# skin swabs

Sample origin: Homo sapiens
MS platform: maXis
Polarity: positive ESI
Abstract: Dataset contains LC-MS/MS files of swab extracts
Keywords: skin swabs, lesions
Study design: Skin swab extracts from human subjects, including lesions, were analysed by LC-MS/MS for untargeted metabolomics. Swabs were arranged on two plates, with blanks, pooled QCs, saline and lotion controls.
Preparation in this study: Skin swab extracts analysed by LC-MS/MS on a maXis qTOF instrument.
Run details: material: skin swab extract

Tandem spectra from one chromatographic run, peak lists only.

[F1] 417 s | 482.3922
133.087/19.0
177.109/6.9
283.175/100.0
284.177/15.2
465.380/18.5
466.375/4.4

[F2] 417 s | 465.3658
177.113/12.1
273.249/4.1
283.174/100.0
284.178/13.2

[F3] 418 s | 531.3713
133.082/21.4
165.103/36.0
199.095/24.4
205.149/25.3
215.205/24.7
235.158/26.1
236.831/17.1
296.295/100.0
317.829/23.3
330.245/16.9
335.212/24.7
344.163/19.1
374.707/18.0
384.965/17.4
410.202/21.4
431.697/21.4
454.759/18.3
461.286/16.3
466.944/19.4
469.306/17.1
487.169/24.7
489.030/21.9
505.332/15.7
513.379/21.4
525.033/18.5
528.393/16.0
529.334/89.9
529.503/24.4

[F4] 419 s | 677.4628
87.044/66.6
89.058/32.5
125.133/28.7
133.085/35.3
147.093/29.5
161.110/27.5
165.092/31.8
173.155/31.4
185.171/28.7
191.144/58.1
209.127/35.3
237.149/32.2
247.205/60.5
291.237/100.0
323.198/27.9
329.805/26.7
337.220/28.3
413.203/26.7
461.236/27.9
463.233/33.7
509.254/27.1
511.139/27.1
550.780/28.3
574.593/31.0
588.122/31.4
615.407/31.8
619.075/43.0
675.435/60.1

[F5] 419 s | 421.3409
89.058/25.7
109.106/8.9
117.092/11.7
133.085/59.8
151.097/11.6
184.103/9.9
184.126/9.5
205.199/10.7
220.147/13.9
235.115/12.4
239.150/100.0
239.845/4.9
240.156/8.9
241.159/13.9
241.201/11.2
253.200/7.4
281.223/6.2
341.280/9.1
345.121/6.1
351.239/10.5
360.198/8.5
361.205/9.5
402.364/7.4
419.288/13.0
419.312/14.1

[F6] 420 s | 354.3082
77.006/10.4
95.020/15.6
95.081/13.6
99.063/12.1
113.076/15.1
119.093/14.6
128.098/5.5
129.075/12.8
131.089/9.7
149.099/8.2
235.146/7.7
239.218/10.2
245.230/10.8
271.244/9.9
295.280/40.1
296.300/8.9
298.149/12.6
304.949/4.8
313.293/42.3
314.286/15.3
315.290/7.1
327.092/16.2
331.301/100.0
332.304/21.2
333.310/10.2
336.222/9.5
352.325/25.9

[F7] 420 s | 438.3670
89.060/32.4
110.103/21.3
126.973/23.0
133.090/29.2
147.107/18.9
177.111/27.1
199.149/27.1
203.185/42.6
205.143/24.5
225.120/21.3
229.219/20.1
236.987/19.2
239.148/100.0
239.197/18.9
261.167/22.2
263.188/20.1
335.166/32.1
357.136/18.7
377.164/24.8
386.234/18.7
399.184/30.6
399.294/21.3
416.149/28.3
416.187/56.2
417.177/21.9
421.367/32.6
422.346/29.7
435.273/24.2

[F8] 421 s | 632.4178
87.043/35.3
103.073/48.6
147.080/28.5
185.190/34.9
187.118/36.1
207.140/29.3
247.201/42.6
272.189/29.7
274.284/38.6
287.159/30.9
291.234/76.3
375.209/36.9
404.298/41.4
411.276/30.9
415.247/41.4
417.252/35.3
425.774/33.7
471.216/30.1
491.289/29.3
493.352/36.5
567.313/36.1
582.220/30.1
603.034/34.9
608.864/28.9
629.395/36.5
630.380/47.0
630.421/38.6
630.886/100.0

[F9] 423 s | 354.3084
75.028/17.2
111.117/26.3
112.064/19.6
113.075/22.8
115.054/19.4
118.083/11.7
120.047/21.0
126.079/23.4
129.070/15.1
131.112/17.2
135.079/27.1
146.082/25.5
211.096/23.4
224.135/14.9
228.124/10.9
260.054/17.2
264.055/17.8
264.894/15.4
296.854/8.5
313.297/41.9
314.299/26.0
315.295/26.5
331.302/100.0
333.301/12.2
336.306/6.9
352.259/15.4

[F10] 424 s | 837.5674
87.043/38.4
177.096/44.8
235.160/42.4
247.282/38.4
308.763/45.9
359.191/38.4
392.245/44.8
406.248/53.5
417.219/44.2
435.932/40.1
460.856/37.2
465.337/34.3
518.388/33.7
568.362/33.7
594.390/38.4
607.375/33.7
629.424/43.6
703.489/38.4
759.444/40.1
774.518/33.2
799.359/33.7
833.506/46.5
833.636/100.0
834.637/68.6
835.522/40.7
835.558/42.4
835.669/57.0
836.040/36.6

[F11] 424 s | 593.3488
101.060/13.2
113.056/13.4
117.092/12.3
130.083/9.2
171.173/9.3
204.151/15.9
205.141/10.8
215.148/17.1
228.094/11.3
239.237/9.3
245.241/9.2
250.196/14.0
295.103/11.2
317.952/9.7
341.213/12.4
367.218/10.1
426.337/9.4
433.278/10.1
471.064/12.4
493.291/9.9
501.757/10.0
507.259/15.7
512.308/14.0
525.342/10.7
559.276/10.1
572.316/10.8
590.885/19.4
591.398/100.0

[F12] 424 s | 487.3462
89.059/38.0
126.135/59.7
133.083/13.2
151.090/50.4
162.993/55.8
186.107/65.9
197.143/41.1
205.072/76.0
228.113/85.3
229.064/62.0
256.109/100.0
265.248/77.6
283.261/51.2
299.251/10.1
408.128/46.5
410.791/17.1
412.101/26.4
412.360/15.5
421.290/33.3
422.725/48.1
427.277/39.5
433.271/55.8
469.352/87.6
476.132/48.1
481.285/41.1
484.268/41.1
485.100/55.8
485.128/52.7

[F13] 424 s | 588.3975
87.081/64.8
117.095/87.7
133.084/50.0
143.104/58.2
174.162/79.5
185.184/55.7
186.156/64.8
188.125/46.7
193.046/84.4
200.026/46.7
228.120/60.6
248.205/82.8
277.222/52.4
285.733/58.2
297.220/59.8
303.184/80.3
373.235/54.1
380.702/45.1
397.330/50.8
401.225/46.7
455.309/50.8
472.240/71.3
477.302/100.0
485.298/45.9
491.315/51.6
534.293/49.2
586.349/63.1
586.430/50.8

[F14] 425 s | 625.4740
101.056/18.7
103.076/16.4
147.104/16.6
158.121/23.5
167.104/17.2
185.154/22.9
185.196/74.6
191.034/16.1
193.043/15.5
205.143/31.4
211.177/17.4
229.220/26.0
243.232/35.6
249.188/24.5
287.257/18.2
288.264/18.0
291.931/19.7
301.163/18.4
307.248/20.3
309.194/19.7
461.363/17.4
465.295/17.0
503.180/17.6
622.025/100.0
622.431/16.6
623.038/35.4
623.113/19.9
623.403/35.6

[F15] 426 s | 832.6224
89.062/27.0
147.092/41.9
185.191/100.0
203.163/25.9
209.046/27.4
215.201/29.3
229.209/55.2
234.176/26.7
287.265/29.3
301.097/27.8
332.296/31.8
385.187/21.5
460.304/24.4
512.357/21.5
549.356/23.0
560.207/21.5
576.341/21.9
580.350/26.7
598.786/38.5
662.865/32.6
712.447/23.0
741.382/21.9
793.517/21.9
803.017/25.2
829.535/47.0
830.159/29.6
830.473/22.2
830.520/64.4

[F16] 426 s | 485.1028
87.047/57.0
104.077/49.2
127.146/38.5
160.993/17.3
165.925/38.0
188.149/29.6
191.140/54.2
199.097/31.3
208.034/41.3
209.029/41.9
240.228/39.7
270.003/24.6
279.080/28.5
329.284/36.3
385.870/12.3
391.344/100.0
392.249/30.7
399.192/26.3
409.244/20.1
442.149/44.1
449.267/29.6
450.137/22.9
451.349/23.5
468.327/54.2
469.273/37.4
482.309/87.7
482.823/89.3
483.346/27.9

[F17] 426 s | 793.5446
229.218/57.3
231.154/60.2
303.081/65.0
318.242/60.2
321.122/68.0
367.187/63.1
429.114/68.0
449.799/56.3
450.282/65.0
483.188/68.9
511.308/70.9
515.156/94.2
515.255/56.3
543.228/58.3
547.357/67.0
588.204/100.0
609.395/59.2
621.410/94.2
627.159/88.3
638.867/62.2
746.081/75.7
756.385/67.0
772.409/74.8
777.875/65.0
789.430/57.3
790.623/83.5
791.001/60.2
791.504/88.3

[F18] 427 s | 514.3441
89.060/85.2
101.061/53.9
103.068/45.6
127.147/57.4
147.099/47.3
159.098/49.1
161.117/49.1
166.091/82.2
187.092/53.9
213.113/79.9
218.958/48.5
239.151/49.1
259.220/68.1
280.191/56.2
303.222/66.3
308.226/51.5
319.137/53.9
335.284/63.3
338.252/62.1
354.242/46.8
367.187/100.0
375.319/45.0
395.326/76.9
397.189/43.8
416.228/48.5
425.284/60.4
435.365/67.4
512.317/49.7

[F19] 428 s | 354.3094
75.026/5.8
97.047/12.5
99.059/12.5
107.967/7.1
111.115/8.9
117.070/5.5
121.083/5.3
129.076/7.7
135.117/4.0
137.133/4.3
147.082/10.7
182.929/6.0
233.112/7.3
269.119/4.7
295.285/5.8
308.894/4.5
313.292/37.5
314.285/4.6
331.262/9.9
331.301/100.0
332.307/26.1
333.264/6.0
333.300/4.8
338.341/5.7
352.315/4.9

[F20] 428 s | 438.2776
109.100/11.7
177.126/10.7
191.178/18.9
203.185/10.7
229.154/9.0
249.177/12.0
254.140/2.1
271.112/3.1
275.191/10.0
296.082/8.2
304.219/12.0
329.188/24.3
329.294/10.2
344.128/9.3
351.313/6.9
367.800/7.5
392.279/2.8
393.267/11.3
397.212/11.7
400.328/7.2
405.468/3.9
406.213/3.8
421.362/8.7
438.282/100.0

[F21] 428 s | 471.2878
133.088/11.5
147.102/11.3
151.096/6.1
177.115/8.6
177.143/9.0
195.106/7.0
196.123/8.0
199.169/6.5
235.964/7.3
269.190/5.5
286.089/7.6
286.290/6.9
333.173/4.4
391.156/5.9
391.343/100.0
392.347/21.6
398.265/4.9
408.214/4.9
409.440/5.3
410.139/4.4
432.814/8.5
438.288/6.2
443.129/5.0
468.350/6.8

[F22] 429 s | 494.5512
146.839/4.1
147.099/7.4
152.048/5.8
161.115/12.2
232.130/4.7
361.210/6.1
413.325/100.0
413.426/4.6
414.321/32.8

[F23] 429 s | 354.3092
95.086/12.4
97.046/5.4
99.063/14.4
101.052/8.9
117.073/22.7
131.090/12.2
131.114/10.3
141.102/9.9
147.077/7.0
164.870/11.6
195.090/9.9
199.178/10.5
228.123/20.7
250.966/7.7
295.273/7.0
296.213/8.6
296.276/7.4
300.035/10.1
310.340/7.1
313.296/48.9
314.298/11.8
331.301/100.0
331.761/5.2
332.303/34.3
333.297/7.3
334.308/15.6
335.109/7.3
338.345/11.3

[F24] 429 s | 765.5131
118.096/66.2
165.090/58.5
177.109/52.8
212.243/55.6
228.125/69.7
262.093/47.2
274.183/45.8
318.162/50.7
333.209/51.4
350.261/52.8
365.254/50.0
391.123/58.5
392.215/47.9
442.313/58.5
459.214/60.6
463.226/48.6
469.295/55.6
553.274/55.6
590.372/48.6
629.400/47.2
664.040/65.5
667.484/49.3
718.439/75.3
761.572/44.4
761.607/69.7
762.513/59.9
762.603/73.3
763.512/100.0

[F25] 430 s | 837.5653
179.073/4.0
203.147/4.4
371.250/4.4
397.201/4.3
515.255/5.4
645.450/4.3
753.676/4.8
766.456/4.7
833.642/5.1
835.500/6.2
835.575/100.0

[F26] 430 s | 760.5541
133.083/100.0
175.135/18.2
177.114/62.3
177.168/20.8
262.178/20.8
295.166/25.1
318.796/18.4
378.741/21.6
405.315/22.5
467.370/17.9
479.339/19.3
503.314/18.7
547.367/25.1
557.364/29.1
562.317/26.2
569.310/18.2
577.892/42.1
662.050/26.5
665.556/21.0
706.646/19.0
721.323/19.3
724.270/19.9
745.611/22.2
757.013/28.2
758.414/30.5
758.482/20.2
758.523/18.2
758.567/17.6

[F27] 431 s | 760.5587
133.085/70.0
145.140/21.1
177.113/100.0
189.082/28.6
209.006/23.7
229.226/23.1
267.190/20.8
303.090/22.8
341.265/18.5
344.110/21.7
351.237/18.5
353.289/20.5
420.223/24.9
457.281/25.4
487.207/31.5
506.331/18.2
547.333/20.2
548.343/24.3
559.284/28.3
579.442/17.9
633.193/18.5
660.465/22.0
678.207/22.6
725.330/21.7
757.023/17.9
757.405/24.6
757.501/34.4
758.419/20.5

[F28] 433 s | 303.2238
105.068/20.7
107.086/17.5
109.101/37.2
123.116/39.8
133.100/28.0
145.095/14.1
146.100/18.3
161.132/24.4
163.149/12.6
165.134/21.7
173.136/35.9
174.136/18.6
175.150/19.1
179.108/10.5
193.123/83.3
201.163/100.0
219.141/18.3
220.141/20.2
225.166/26.2
227.186/13.1
229.155/30.4
233.146/23.0
247.170/19.4
257.224/36.9
258.237/7.9
282.168/13.9
285.221/17.0
285.260/15.7

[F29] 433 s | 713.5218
91.076/8.4
101.093/13.1
115.109/27.1
116.110/5.8
117.091/26.7
173.154/100.0
174.157/7.2
175.134/19.1
191.167/5.8
221.138/6.1
231.172/7.4
231.198/21.6
233.172/19.4
251.185/9.8
289.236/23.1
303.232/10.7
307.251/6.3
344.216/7.9
347.288/9.7
371.254/5.7
392.286/6.3
397.293/5.9
441.692/6.1
459.279/8.4
529.374/6.9
535.246/5.7
710.388/6.9
711.451/9.6

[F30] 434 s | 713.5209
99.078/4.3
115.073/5.5
115.112/37.4
116.114/4.6
117.098/9.3
173.154/100.0
173.183/5.1
173.197/4.5
174.156/12.0
175.132/6.1
175.156/6.0
231.194/25.6
251.192/4.6
257.219/7.8
289.234/8.9
303.232/18.3
304.234/9.5
313.751/4.7
320.251/7.6
321.034/4.3
347.274/4.4
350.216/4.7
365.275/4.3
366.304/4.3
367.187/4.5
405.205/4.5
514.249/5.6
711.448/4.7
